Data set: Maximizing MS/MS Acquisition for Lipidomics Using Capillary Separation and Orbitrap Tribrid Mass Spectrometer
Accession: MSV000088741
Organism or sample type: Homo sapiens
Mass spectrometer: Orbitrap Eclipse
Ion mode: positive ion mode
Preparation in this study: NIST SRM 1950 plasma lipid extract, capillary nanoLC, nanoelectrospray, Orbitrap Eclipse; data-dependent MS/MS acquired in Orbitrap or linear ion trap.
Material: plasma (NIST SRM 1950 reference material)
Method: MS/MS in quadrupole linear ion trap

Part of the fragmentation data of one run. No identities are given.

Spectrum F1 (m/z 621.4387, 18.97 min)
170.9200; 21 | 174.9061; 16 | 185.0670; 46 | 189.0150; 49 | 195.0820; 13 | 199.0390; 33 | 202.9411; 19 | 213.0920; 12 | 227.0290; 15 | 241.0950; 13 | 335.1420; 13 | 337.1360; 44 | 339.1650; 100 | 340.3490; 13

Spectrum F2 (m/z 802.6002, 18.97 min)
68.9291; 15 | 81.0970; 13 | 95.0060; 15 | 97.0350; 15 | 110.9680; 15 | 149.0201; 36 | 149.9860; 30 | 151.0020; 21 | 184.0740; 100 | 263.2720; 14 | 280.2130; 52 | 306.1490; 42 | 324.2450; 27 | 328.1500; 16

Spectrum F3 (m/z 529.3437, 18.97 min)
104.1340; 31 | 184.0430; 45 | 361.1941; 21 | 417.2540; 100 | 473.3280; 49 | 511.4450; 7

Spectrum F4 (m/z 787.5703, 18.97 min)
173.0090; 25 | 184.0421; 44 | 184.9901; 3 | 285.1740; 44 | 303.2050; 4 | 397.2980; 100 | 415.1620; 6

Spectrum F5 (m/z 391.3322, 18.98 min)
71.9550; 61 | 79.9200; 4 | 148.1520; 37 | 148.8460; 95 | 166.9500; 100

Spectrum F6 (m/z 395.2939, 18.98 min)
56.9720; 31 | 69.0320; 11 | 70.9990; 26 | 72.0380; 11 | 81.0340; 11 | 95.0631; 11 | 149.0710; 45 | 150.0350; 58 | 150.9671; 100 | 151.9480; 69 | 152.9610; 30 | 231.2231; 14 | 339.1780; 39 | 377.3170; 15

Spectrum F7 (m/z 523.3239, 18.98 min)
104.1240; 50 | 132.9670; 34 | 184.0780; 75 | 185.0050; 19 | 223.0630; 27 | 224.0150; 9 | 225.0320; 22 | 299.0210; 18 | 301.0320; 20 | 365.2701; 19 | 381.2461; 10 | 403.2541; 12 | 463.3550; 100 | 505.3260; 20

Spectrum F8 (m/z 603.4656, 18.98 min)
320.8330; 4 | 321.2210; 100 | 339.1530; 79 | 585.3950; 3 | 603.4641; 20

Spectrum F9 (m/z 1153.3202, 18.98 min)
289.1111; 96 | 577.2110; 100 | 595.2650; 40

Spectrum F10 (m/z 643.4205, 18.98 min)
180.9220; 16 | 193.1270; 32 | 206.9781; 32 | 221.1070; 12 | 276.9901; 10 | 313.2760; 17 | 351.2391; 14 | 359.1750; 12 | 361.1841; 100 | 363.1310; 9 | 497.3591; 11 | 583.2551; 13 | 584.4600; 14 | 625.3961; 11

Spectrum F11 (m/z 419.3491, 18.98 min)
56.9751; 26 | 71.0630; 43 | 81.0070; 6 | 83.0970; 3 | 89.0390; 4 | 95.0370; 8 | 123.0591; 5 | 148.9841; 65 | 251.1400; 16 | 307.0511; 27 | 363.2581; 100 | 365.4380; 4 | 383.3690; 5 | 401.3021; 12

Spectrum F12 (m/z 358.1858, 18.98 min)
57.0271; 75 | 69.0280; 16 | 71.0440; 55 | 81.0471; 34 | 83.0691; 23 | 85.1220; 45 | 95.1111; 58 | 97.0960; 35 | 98.9970; 100 | 100.1310; 46 | 109.1110; 31 | 123.1130; 20 | 270.1260; 18 | 341.3030; 66

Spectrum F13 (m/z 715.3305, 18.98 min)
121.0501; 16 | 170.8860; 21 | 185.0140; 36 | 186.9350; 20 | 189.0031; 36 | 191.0070; 23 | 199.0571; 21 | 202.9140; 20 | 227.0780; 13 | 327.0090; 16 | 337.0921; 36 | 339.1950; 100 | 340.2730; 23 | 341.1730; 47

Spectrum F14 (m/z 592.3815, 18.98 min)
85.9410; 11 | 104.0851; 53 | 140.9611; 24 | 184.0690; 67 | 262.9440; 44 | 278.2310; 25 | 279.2680; 12 | 336.1250; 13 | 339.1570; 38 | 340.3060; 37 | 352.2370; 39 | 474.3430; 100 | 533.2700; 31 | 574.4180; 33

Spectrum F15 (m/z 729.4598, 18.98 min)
184.1150; 77 | 185.1240; 32 | 189.0560; 27 | 195.1400; 13 | 198.9350; 11 | 203.0840; 23 | 223.1511; 12 | 226.9830; 14 | 297.1610; 15 | 327.1690; 13 | 337.1530; 32 | 339.2321; 100 | 447.1670; 15 | 670.5340; 11

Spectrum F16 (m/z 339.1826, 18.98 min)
56.9221; 100 | 69.0681; 19 | 71.0810; 67 | 73.0120; 57 | 81.0520; 28 | 83.0650; 23 | 91.0910; 52 | 95.0440; 43 | 99.0300; 61 | 109.0930; 25 | 187.0421; 22 | 191.0400; 22 | 285.2480; 27 | 324.9561; 18

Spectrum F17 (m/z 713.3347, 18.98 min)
170.8420; 32 | 184.9070; 55 | 189.0040; 54 | 198.9241; 47 | 202.9620; 29 | 237.1190; 20 | 241.0360; 16 | 297.1650; 16 | 325.0840; 15 | 327.0920; 13 | 335.1190; 14 | 337.1860; 43 | 338.8390; 24 | 339.2440; 100

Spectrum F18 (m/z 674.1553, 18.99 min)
83.0100; 57 | 95.0920; 21 | 97.0741; 29 | 135.1300; 22 | 153.1070; 44 | 170.1651; 27 | 184.0551; 75 | 196.0880; 100 | 310.2220; 41 | 373.1001; 27 | 381.9491; 22 | 490.0800; 32 | 549.8410; 21 | 615.3591; 39

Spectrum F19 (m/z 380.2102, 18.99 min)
170.9160; 44 | 174.9640; 43 | 185.0370; 100 | 188.9870; 96 | 195.0290; 24 | 198.9630; 83 | 203.0190; 74 | 209.0230; 24 | 213.1700; 21 | 227.0940; 22 | 241.0740; 30 | 337.2330; 53 | 338.9700; 28 | 339.3101; 65

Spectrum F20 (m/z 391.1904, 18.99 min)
71.9800; 77 | 149.0330; 100 | 150.9270; 3 | 167.0440; 97 | 167.9910; 49

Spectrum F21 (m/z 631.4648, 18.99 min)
102.1230; 13 | 217.0110; 5 | 327.2560; 100

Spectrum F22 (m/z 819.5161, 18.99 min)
123.1440; 20 | 142.1570; 15 | 184.0760; 100 | 278.8681; 13 | 413.1650; 27 | 430.1770; 20 | 431.3360; 29 | 453.2211; 13 | 477.1540; 13 | 490.0880; 19 | 497.3441; 17 | 638.5640; 63 | 697.4350; 18 | 768.2541; 14

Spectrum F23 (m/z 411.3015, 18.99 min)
56.9840; 6 | 69.0640; 3 | 95.1021; 4 | 175.0010; 7 | 243.1020; 8 | 299.1170; 34 | 327.0941; 7 | 355.2300; 100 | 369.1910; 3 | 393.4280; 5

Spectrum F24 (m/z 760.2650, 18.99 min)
71.0731; 9 | 81.0051; 14 | 82.9940; 9 | 95.0491; 15 | 97.0570; 7 | 99.0851; 11 | 109.0560; 9 | 123.0890; 6 | 137.1420; 7 | 183.9771; 42 | 238.2880; 7 | 239.2620; 11 | 264.2550; 12 | 282.2210; 100

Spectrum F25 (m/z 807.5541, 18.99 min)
80.9720; 22 | 95.1040; 21 | 97.0801; 10 | 104.0660; 10 | 183.9901; 88 | 184.9591; 17 | 413.2141; 21 | 414.2330; 67 | 415.3050; 100 | 416.2680; 62 | 417.2950; 27 | 624.5671; 30 | 789.0800; 17 | 789.4520; 30

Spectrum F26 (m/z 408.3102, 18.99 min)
56.9470; 10 | 69.0630; 4 | 70.9901; 7 | 81.0820; 7 | 83.0561; 7 | 95.0530; 6 | 123.1380; 4 | 149.0540; 7 | 228.8910; 9 | 241.1800; 6 | 270.9401; 6 | 297.2080; 16 | 349.2130; 8 | 353.2700; 100

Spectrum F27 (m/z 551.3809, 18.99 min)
104.0981; 61 | 146.9890; 8 | 221.0461; 4 | 222.1420; 4 | 225.0270; 4 | 239.1301; 6 | 240.0530; 6 | 296.1350; 3 | 346.3750; 6 | 492.3670; 100

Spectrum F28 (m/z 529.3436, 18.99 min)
105.0991; 5 | 184.0860; 28 | 185.1350; 8 | 361.1891; 8 | 362.1750; 17 | 417.2270; 34 | 418.2220; 100 | 471.2870; 4 | 473.4020; 8 | 474.3450; 60 | 512.4130; 6

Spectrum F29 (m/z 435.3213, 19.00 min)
56.9500; 25 | 71.0890; 37 | 81.1121; 32 | 85.0320; 23 | 94.9660; 32 | 97.0830; 22 | 109.1130; 28 | 123.1380; 45 | 164.9740; 64 | 323.0090; 26 | 335.2760; 23 | 379.2760; 100 | 399.3240; 22 | 417.3040; 93

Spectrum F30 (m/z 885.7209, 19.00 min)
104.0040; 11 | 123.0511; 11 | 133.0351; 17 | 183.9270; 21 | 189.9680; 10 | 321.2450; 100 | 329.1851; 15 | 338.7560; 20 | 339.1851; 81 | 411.2901; 11 | 462.3750; 13 | 603.3300; 15 | 811.7220; 12 | 867.4651; 19

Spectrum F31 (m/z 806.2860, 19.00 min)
81.0021; 19 | 83.0670; 19 | 95.0510; 29 | 97.0841; 21 | 109.1131; 18 | 184.0650; 48 | 292.2220; 32 | 413.2580; 38 | 414.3450; 90 | 415.3311; 100 | 416.3340; 41 | 489.9641; 36 | 587.9551; 23 | 788.2870; 49

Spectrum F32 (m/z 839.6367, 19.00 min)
81.0641; 8 | 86.0640; 11 | 94.9460; 9 | 184.0871; 100 | 449.3670; 32 | 449.7621; 9 | 450.2420; 35 | 465.1920; 8 | 470.2880; 7 | 625.2921; 7 | 638.1320; 9 | 657.4720; 22 | 657.9670; 13 | 781.3050; 9

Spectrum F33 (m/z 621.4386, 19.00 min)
173.0070; 9 | 184.0220; 53 | 184.9620; 16 | 187.0701; 19 | 190.9440; 20 | 201.0551; 11 | 205.0720; 10 | 215.0050; 14 | 337.0690; 10 | 339.0730; 17 | 340.2170; 57 | 341.2191; 100 | 511.2320; 8 | 605.4470; 15

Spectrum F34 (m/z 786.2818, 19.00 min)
81.0430; 12 | 83.0390; 7 | 85.1180; 6 | 95.0760; 18 | 97.0321; 8 | 109.1410; 10 | 127.0590; 6 | 140.1100; 59 | 169.1360; 6 | 184.0170; 63 | 264.2850; 26 | 265.2561; 8 | 290.2020; 20 | 308.2501; 100

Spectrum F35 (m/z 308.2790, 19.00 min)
56.9761; 20 | 58.9400; 16 | 66.9760; 6 | 68.9770; 17 | 73.0290; 100 | 81.0190; 3 | 95.0760; 34 | 101.1040; 16 | 127.0050; 8 | 129.0720; 5 | 133.0950; 4 | 248.0910; 4 | 250.8121; 3 | 252.1281; 6

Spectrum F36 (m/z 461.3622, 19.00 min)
81.1000; 68 | 95.1100; 52 | 97.0551; 61 | 123.0820; 86 | 137.1090; 76 | 151.1200; 62 | 172.9580; 75 | 187.1020; 94 | 199.0760; 91 | 200.1100; 58 | 383.3730; 100 | 397.2470; 49 | 401.2790; 50 | 443.3951; 86

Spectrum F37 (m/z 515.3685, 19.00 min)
58.9011; 24 | 79.0021; 63 | 93.1080; 16 | 95.0681; 35 | 96.9980; 90 | 119.0751; 59 | 137.0470; 42 | 153.1190; 19 | 184.0990; 21 | 239.2950; 16 | 347.1780; 22 | 403.2241; 100 | 413.3130; 31 | 459.3410; 58

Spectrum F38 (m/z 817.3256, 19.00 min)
84.0190; 7 | 85.0801; 7 | 86.0420; 100 | 86.9851; 8 | 97.0620; 6 | 112.0421; 6 | 130.0500; 9 | 184.0820; 48 | 517.8921; 7 | 541.9490; 9 | 542.3610; 5 | 585.8661; 6 | 693.5070; 7 | 799.4270; 5

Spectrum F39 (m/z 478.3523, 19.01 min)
88.0441; 100 | 89.0711; 40 | 90.0461; 21 | 104.0930; 14 | 170.9341; 9 | 184.8950; 21 | 188.9491; 20 | 199.0170; 18 | 203.0271; 16 | 223.1100; 11 | 240.9890; 11 | 337.2000; 17 | 339.1620; 48 | 462.2360; 10

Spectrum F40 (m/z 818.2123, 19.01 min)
70.0280; 7 | 81.0130; 14 | 86.0880; 41 | 95.0410; 17 | 109.0671; 7 | 111.1360; 11 | 123.1000; 24 | 126.1671; 8 | 131.0240; 8 | 183.9800; 100 | 222.1630; 15 | 240.1940; 17 | 268.2070; 8 | 635.4880; 25

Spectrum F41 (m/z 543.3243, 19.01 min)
104.1200; 15 | 146.8821; 3 | 225.2050; 10 | 281.1010; 20 | 321.2771; 4 | 347.2321; 7 | 375.1860; 6 | 431.2631; 80 | 484.3100; 21 | 487.3651; 100 | 515.4360; 5 | 525.4020; 6

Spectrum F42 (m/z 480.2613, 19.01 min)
89.0890; 26 | 104.1301; 100 | 133.1221; 23 | 173.0290; 12 | 176.9450; 14 | 184.0120; 51 | 187.0650; 17 | 191.0200; 17 | 201.0820; 15 | 239.0411; 10 | 283.0930; 18 | 339.1590; 20 | 341.2271; 86 | 422.1880; 10

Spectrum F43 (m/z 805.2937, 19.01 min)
81.0330; 3 | 140.0681; 4 | 184.0610; 28 | 185.0701; 7 | 301.0810; 6 | 302.1660; 8 | 309.2070; 5 | 327.1910; 3 | 413.2900; 57 | 414.2290; 100 | 415.3190; 62 | 622.5740; 4

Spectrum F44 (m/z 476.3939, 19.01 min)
199.1801; 100 | 200.1790; 82 | 300.0520; 4

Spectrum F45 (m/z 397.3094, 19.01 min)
56.9590; 47 | 69.0820; 25 | 71.0471; 24 | 81.0000; 38 | 83.0461; 27 | 95.0311; 45 | 109.0430; 26 | 111.0790; 24 | 112.0811; 26 | 119.1161; 59 | 285.2070; 100 | 337.2751; 22 | 341.1941; 55 | 379.3280; 30

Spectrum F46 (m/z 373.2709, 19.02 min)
56.9350; 27 | 72.9781; 74 | 91.0760; 100 | 123.0901; 30 | 149.0811; 32 | 177.1331; 36 | 271.1540; 49 | 284.8740; 35 | 286.0081; 35 | 286.8850; 53 | 287.2240; 65 | 317.2650; 35 | 355.2331; 89 | 357.0360; 60

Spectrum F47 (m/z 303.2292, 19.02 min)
56.9741; 100 | 71.0060; 56 | 81.0790; 53 | 93.0190; 65 | 95.1020; 63 | 99.0530; 69 | 107.0191; 71 | 109.1200; 95 | 120.9810; 82 | 135.0800; 95 | 149.0761; 77 | 163.0630; 76 | 257.2110; 66 | 285.3040; 94

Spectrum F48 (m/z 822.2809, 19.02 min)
104.1120; 4 | 109.1120; 3 | 139.9820; 5 | 142.0690; 5 | 184.0710; 92 | 290.1851; 3 | 308.0261; 4 | 309.3190; 5 | 489.9601; 6 | 493.6010; 4 | 568.0590; 100 | 639.5440; 5 | 804.6951; 4

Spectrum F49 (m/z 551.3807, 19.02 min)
104.1240; 96 | 148.9781; 18 | 184.0681; 69 | 221.0670; 46 | 223.0280; 37 | 225.0750; 36 | 227.1080; 26 | 239.1080; 60 | 240.1220; 22 | 241.0461; 45 | 301.0910; 26 | 371.0180; 23 | 493.2550; 100 | 534.4210; 24

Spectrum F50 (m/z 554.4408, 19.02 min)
102.0510; 6 | 123.1320; 17 | 124.0971; 3 | 297.3260; 6 | 298.2730; 8 | 354.3270; 42 | 355.3570; 100 | 381.3810; 4 | 414.3611; 20 | 437.3690; 4 | 441.3221; 4 | 443.2391; 11 | 499.3741; 10 | 537.4160; 5

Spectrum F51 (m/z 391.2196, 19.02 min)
71.9940; 71 | 148.8160; 96 | 167.0960; 100

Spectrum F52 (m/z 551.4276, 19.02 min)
104.1111; 67 | 146.9500; 12 | 148.9771; 9 | 221.1350; 20 | 222.1030; 15 | 225.0410; 12 | 225.9560; 10 | 239.0810; 30 | 240.0990; 19 | 295.1430; 8 | 299.0880; 12 | 439.2760; 12 | 492.3560; 100 | 495.2950; 9

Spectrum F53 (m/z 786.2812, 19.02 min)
83.0320; 10 | 83.9910; 10 | 95.0511; 13 | 109.0651; 10 | 140.1501; 59 | 141.1840; 22 | 169.0390; 9 | 184.0081; 100 | 185.0290; 16 | 264.1990; 12 | 265.2500; 26 | 291.1920; 18 | 308.2430; 43 | 309.3051; 74

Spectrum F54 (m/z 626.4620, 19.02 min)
123.1340; 15 | 221.0421; 22 | 223.0960; 11 | 225.0090; 19 | 227.0231; 16 | 239.1590; 25 | 241.0680; 14 | 295.1640; 15 | 297.0811; 11 | 298.9980; 11 | 311.3050; 16 | 368.3860; 100 | 555.4781; 11 | 626.4561; 67

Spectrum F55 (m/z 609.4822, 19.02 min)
72.9560; 15 | 184.2210; 9 | 221.0181; 16 | 239.0140; 18 | 284.7010; 10 | 285.0900; 24 | 299.1580; 39 | 327.2241; 38 | 328.2631; 49 | 355.0710; 100 | 415.2350; 12 | 539.1730; 9 | 557.5090; 28 | 592.3871; 8

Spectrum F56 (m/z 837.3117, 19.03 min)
81.0910; 59 | 120.9611; 38 | 123.0570; 37 | 184.1091; 100 | 310.3410; 36 | 354.7250; 43 | 358.6530; 40 | 358.9780; 37 | 386.4620; 31 | 386.9290; 34 | 413.3361; 52 | 470.8101; 67 | 562.2040; 31 | 625.1380; 53

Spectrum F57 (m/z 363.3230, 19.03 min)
57.0061; 36 | 81.0310; 10 | 95.0041; 8 | 97.1220; 6 | 102.0480; 6 | 109.0050; 8 | 121.0561; 5 | 123.1570; 9 | 135.1401; 5 | 148.8961; 100 | 202.1150; 6 | 251.0000; 41 | 307.1180; 28 | 335.2141; 8

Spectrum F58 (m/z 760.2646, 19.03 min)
81.0540; 17 | 82.9771; 19 | 95.1180; 16 | 184.0170; 62 | 239.2060; 15 | 240.1570; 16 | 265.2471; 15 | 282.2161; 59 | 283.1990; 100 | 300.0130; 14 | 301.1730; 27 | 302.0400; 19 | 327.1820; 47 | 701.5110; 16

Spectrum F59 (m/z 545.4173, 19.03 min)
104.1380; 20 | 105.1420; 3 | 184.0900; 17 | 307.0131; 2 | 387.1431; 6 | 401.2061; 3 | 433.3410; 9 | 443.2060; 6 | 457.2930; 3 | 486.2220; 5 | 486.5400; 2 | 489.2990; 17 | 527.4650; 20 | 545.4250; 100

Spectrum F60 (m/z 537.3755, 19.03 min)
148.8921; 23 | 166.9910; 34 | 221.2000; 13 | 280.9730; 15 | 299.1070; 97 | 300.0770; 100 | 359.0350; 13 | 360.0221; 29 | 415.1050; 15 | 416.0240; 57 | 425.1300; 16 | 481.1480; 13 | 504.1360; 13 | 519.4700; 12

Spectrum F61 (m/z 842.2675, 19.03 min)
184.0561; 16 | 237.0750; 17 | 265.2261; 15 | 266.2200; 13 | 323.3831; 15 | 459.1731; 13 | 571.9930; 100 | 661.4980; 37 | 686.1440; 18 | 700.1641; 50 | 714.0331; 20 | 785.4970; 14 | 813.3900; 12 | 826.2440; 31

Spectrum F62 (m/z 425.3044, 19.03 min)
56.9720; 31 | 58.9881; 30 | 85.0140; 25 | 98.9941; 25 | 101.0500; 46 | 120.9481; 24 | 123.1021; 24 | 229.0370; 100 | 271.1770; 65 | 349.1151; 37 | 370.2370; 62 | 398.2700; 32 | 408.2360; 34 | 409.3370; 27

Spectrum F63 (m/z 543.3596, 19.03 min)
225.0940; 8 | 281.1390; 17 | 347.1430; 5 | 375.0980; 4 | 431.2961; 76 | 484.1910; 4 | 487.4070; 100 | 515.3021; 20 | 525.4841; 3

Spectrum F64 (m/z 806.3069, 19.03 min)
80.9420; 40 | 83.0640; 37 | 95.0740; 24 | 183.9801; 100 | 413.2810; 27 | 414.3340; 35 | 415.3030; 73 | 416.3151; 45 | 417.2711; 48 | 489.9621; 19 | 573.8190; 18 | 624.4780; 18 | 771.4960; 25 | 789.3210; 35

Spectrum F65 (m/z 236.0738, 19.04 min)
55.9470; 32 | 56.9520; 54 | 58.0061; 22 | 59.0410; 11 | 95.0691; 34 | 104.0270; 47 | 104.9660; 18 | 124.0941; 10 | 133.0981; 16 | 141.0000; 32 | 179.1280; 18 | 180.0410; 42 | 208.0480; 10 | 219.0410; 100

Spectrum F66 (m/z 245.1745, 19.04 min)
54.8980; 44 | 56.9880; 32 | 83.0500; 27 | 84.0780; 28 | 87.0770; 36 | 95.0200; 18 | 99.0390; 65 | 115.1100; 100 | 119.0570; 18 | 133.0481; 29 | 160.9900; 34 | 162.9921; 33 | 189.0911; 22 | 217.1260; 20

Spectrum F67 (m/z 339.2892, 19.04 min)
56.9431; 27 | 68.9990; 18 | 71.0490; 18 | 81.0670; 19 | 83.0450; 23 | 95.0500; 18 | 97.0971; 23 | 111.0520; 15 | 121.1280; 14 | 175.0110; 22 | 184.9790; 20 | 189.0260; 19 | 283.1530; 100 | 321.2220; 20

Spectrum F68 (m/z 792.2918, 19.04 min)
69.0470; 30 | 81.0020; 25 | 95.0500; 35 | 97.0711; 35 | 126.0480; 32 | 154.0580; 28 | 168.1240; 25 | 182.1260; 25 | 184.0681; 100 | 253.2100; 34 | 254.2870; 23 | 266.1980; 40 | 489.9720; 69 | 774.2740; 24

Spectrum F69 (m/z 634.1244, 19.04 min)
67.0100; 7 | 95.0881; 100 | 113.1100; 10 | 130.1690; 7 | 133.0420; 6 | 138.0270; 10 | 156.1560; 57 | 174.1270; 19 | 183.9801; 6 | 398.8061; 6 | 440.7831; 5 | 467.8650; 7 | 482.7971; 5 | 509.9070; 9

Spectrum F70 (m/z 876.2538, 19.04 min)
81.1031; 37 | 87.1041; 100 | 95.0520; 46 | 140.1501; 45 | 184.0881; 73 | 252.8701; 34 | 255.2971; 62 | 263.2531; 36 | 298.2070; 61 | 299.1360; 96 | 327.1281; 37 | 694.3771; 37 | 730.3250; 33 | 804.1690; 38

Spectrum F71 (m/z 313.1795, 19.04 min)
56.9911; 9 | 91.0321; 100 | 98.9910; 6 | 149.0110; 46 | 225.0560; 3 | 257.0901; 4

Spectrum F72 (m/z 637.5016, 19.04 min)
184.0260; 6 | 337.0170; 9 | 355.2080; 5 | 381.1490; 3 | 393.0860; 9 | 469.1830; 6 | 525.2520; 45 | 581.2811; 100 | 581.8460; 10 | 619.4340; 3

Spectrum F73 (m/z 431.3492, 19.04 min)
73.0300; 7 | 74.0110; 7 | 81.0920; 6 | 85.0880; 6 | 90.9890; 11 | 95.0681; 5 | 118.9770; 8 | 133.0161; 8 | 167.0800; 6 | 225.1250; 7 | 360.8600; 15 | 375.2130; 33 | 413.3801; 10 | 431.3531; 100

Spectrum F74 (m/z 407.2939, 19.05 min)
56.9391; 24 | 69.0460; 13 | 71.0920; 11 | 83.1021; 13 | 95.0720; 13 | 97.1220; 21 | 109.0991; 12 | 111.0160; 12 | 193.0111; 9 | 239.0701; 10 | 295.1811; 57 | 351.2910; 100 | 361.3560; 14 | 389.2000; 20

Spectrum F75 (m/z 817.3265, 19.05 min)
80.9820; 9 | 86.0880; 7 | 88.9331; 7 | 95.1110; 11 | 109.1030; 7 | 121.1420; 8 | 168.1200; 8 | 184.0430; 100 | 211.1020; 6 | 222.1391; 6 | 266.0050; 6 | 268.1991; 6 | 304.2520; 7 | 635.5490; 13

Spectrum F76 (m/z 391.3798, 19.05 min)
148.9060; 100 | 167.0170; 78

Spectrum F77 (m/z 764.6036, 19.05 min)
71.0580; 16 | 115.0920; 26 | 133.0341; 10 | 149.0040; 100 | 166.9750; 21 | 183.8220; 8 | 184.1360; 14 | 245.0100; 4 | 279.1890; 4 | 381.2771; 19 | 406.2411; 15 | 704.6240; 5 | 746.6821; 50 | 747.5860; 7

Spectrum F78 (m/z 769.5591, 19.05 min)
184.0791; 12 | 301.1090; 7 | 379.2801; 40 | 413.3351; 100

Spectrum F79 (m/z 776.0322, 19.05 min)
384.7280; 33 | 426.8800; 52 | 441.7650; 25 | 468.8451; 52 | 483.8130; 18 | 510.9160; 100 | 514.7230; 22 | 515.0891; 28 | 542.8931; 54 | 553.0790; 26 | 578.8510; 67 | 592.0181; 22 | 606.0151; 41 | 716.0590; 51

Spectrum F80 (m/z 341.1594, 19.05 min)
55.0271; 9 | 56.9681; 100 | 67.0471; 11 | 69.0960; 15 | 71.0530; 67 | 73.0301; 6 | 81.0571; 23 | 95.1040; 39 | 97.1230; 21 | 99.0831; 10 | 109.1291; 22 | 111.1070; 8 | 123.1011; 10 | 285.2751; 17

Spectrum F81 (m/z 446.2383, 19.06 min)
72.9530; 22 | 91.0540; 18 | 99.1080; 100 | 102.0731; 13 | 123.1070; 12 | 149.0430; 14 | 166.9850; 14 | 203.0961; 17 | 204.0570; 23 | 205.0670; 12 | 285.0860; 11 | 342.0261; 11 | 358.9990; 28 | 359.9320; 71

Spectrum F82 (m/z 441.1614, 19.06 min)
56.9341; 32 | 83.1110; 15 | 95.0720; 16 | 99.0011; 100 | 159.0120; 47 | 181.0141; 21 | 265.2660; 17 | 273.0800; 20 | 311.1411; 50 | 329.1700; 49 | 341.2280; 18 | 352.0540; 40 | 381.3130; 43 | 385.2271; 45

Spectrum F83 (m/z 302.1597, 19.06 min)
54.9730; 10 | 81.0920; 4 | 98.9851; 100 | 102.0500; 13 | 104.9270; 3 | 123.0551; 7 | 141.0271; 6 | 202.0931; 3 | 213.0311; 14

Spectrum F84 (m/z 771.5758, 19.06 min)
184.0661; 13 | 221.1480; 4 | 225.0891; 4 | 239.1380; 4 | 301.0120; 5 | 302.1451; 5 | 381.2810; 4 | 413.2890; 88 | 414.3141; 100

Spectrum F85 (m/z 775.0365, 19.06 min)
235.2060; 34 | 253.1740; 27 | 254.2970; 38 | 383.7410; 56 | 425.9890; 43 | 440.8130; 26 | 467.7780; 57 | 509.9091; 100 | 514.0180; 25 | 541.8170; 53 | 551.9681; 26 | 577.8760; 32 | 604.9960; 44 | 714.9550; 27

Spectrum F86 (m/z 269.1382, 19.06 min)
54.9371; 35 | 55.9471; 11 | 57.0111; 69 | 68.9411; 10 | 70.9820; 25 | 83.0390; 12 | 84.0310; 7 | 85.0940; 17 | 96.9990; 6 | 99.0670; 100 | 100.0510; 58 | 158.0600; 19 | 210.0950; 7 | 228.1440; 13

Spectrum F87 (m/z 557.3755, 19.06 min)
294.9610; 4 | 295.3000; 8 | 389.2400; 10 | 445.2600; 83 | 483.2271; 4 | 501.3690; 100 | 539.3670; 3

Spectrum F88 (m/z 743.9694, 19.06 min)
266.1230; 34 | 399.8730; 20 | 413.0050; 28 | 427.4880; 27 | 442.1651; 20 | 454.8150; 53 | 489.9861; 59 | 496.7950; 46 | 511.9280; 54 | 525.8260; 30 | 539.0030; 99 | 547.8381; 30 | 578.7661; 22 | 620.9000; 100

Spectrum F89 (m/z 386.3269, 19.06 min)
90.9820; 10 | 94.9941; 9 | 101.1200; 26 | 149.0640; 14 | 167.0141; 9 | 221.0630; 9 | 222.0690; 17 | 224.9890; 33 | 226.0250; 52 | 239.0890; 17 | 239.9980; 19 | 299.9590; 17 | 368.4100; 17 | 386.3250; 100

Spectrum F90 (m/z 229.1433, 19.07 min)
54.9310; 31 | 57.0170; 24 | 69.0181; 48 | 83.0680; 16 | 88.0981; 20 | 95.0291; 22 | 99.9810; 100 | 108.0670; 30 | 109.0141; 16 | 114.0401; 14 | 114.9911; 14 | 150.9951; 20 | 173.0490; 17 | 187.1270; 13

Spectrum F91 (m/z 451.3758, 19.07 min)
56.9730; 15 | 59.9631; 100 | 60.9740; 17 | 68.9640; 11 | 70.9890; 27 | 81.0630; 13 | 97.1261; 13 | 109.1290; 11 | 111.1060; 15 | 141.1030; 24 | 149.0240; 21 | 395.3380; 57 | 415.2110; 14 | 433.3910; 57
